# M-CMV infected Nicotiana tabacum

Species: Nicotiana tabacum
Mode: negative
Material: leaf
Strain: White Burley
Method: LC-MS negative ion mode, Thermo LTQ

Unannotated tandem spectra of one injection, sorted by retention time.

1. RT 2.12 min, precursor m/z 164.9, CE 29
M/Z: 73.8; 74.8; 100.8; 101.8; 118.2; 119.2; 120.9; 133.0; 135.9; 136.8; 146.8; 147.9; 148.9; 164.9
Relative intensity: 9; 10; 7; 19; 7; 6; 21; 12; 31; 35; 100; 9; 24; 17

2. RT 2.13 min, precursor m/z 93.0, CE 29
M/Z: 74.0; 92.8
Relative intensity: 1; 100

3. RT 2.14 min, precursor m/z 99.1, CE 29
M/Z: 54.6; 98.7
Relative intensity: 4; 100

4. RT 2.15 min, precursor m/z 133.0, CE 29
M/Z: 115.0; 132.9
Relative intensity: 1; 100

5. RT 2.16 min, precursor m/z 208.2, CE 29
M/Z: 118.9; 119.9; 120.9; 145.1; 146.0; 164.0; 165.0; 189.2; 190.0; 191.1; 208.1
Relative intensity: 4; 20; 10; 4; 8; 100; 8; 4; 6; 3; 2

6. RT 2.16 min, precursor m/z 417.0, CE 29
M/Z: 208.0
Relative intensity: 100

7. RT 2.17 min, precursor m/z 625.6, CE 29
M/Z: 305.9; 371.2; 414.3; 415.2; 416.3; 417.2; 491.4; 528.5; 552.7; 606.7
Relative intensity: 4; 2; 19; 100; 28; 7; 3; 4; 2; 3

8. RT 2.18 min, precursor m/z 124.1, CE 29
M/Z: 61.6; 79.6; 103.9; 104.8; 123.9
Relative intensity: 100; 75; 2; 6; 15

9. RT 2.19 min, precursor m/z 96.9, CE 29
M/Z: 52.6; 96.7
Relative intensity: 3; 100

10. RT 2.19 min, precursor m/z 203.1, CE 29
M/Z: 115.8; 142.0; 158.9; 159.9; 173.0; 185.9; 202.9
Relative intensity: 28; 11; 100; 5; 3; 9; 3

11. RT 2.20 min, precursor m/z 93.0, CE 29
M/Z: 91.8; 92.7
Relative intensity: 13; 100

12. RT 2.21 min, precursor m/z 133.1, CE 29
M/Z: 115.0; 132.9
Relative intensity: 1; 100
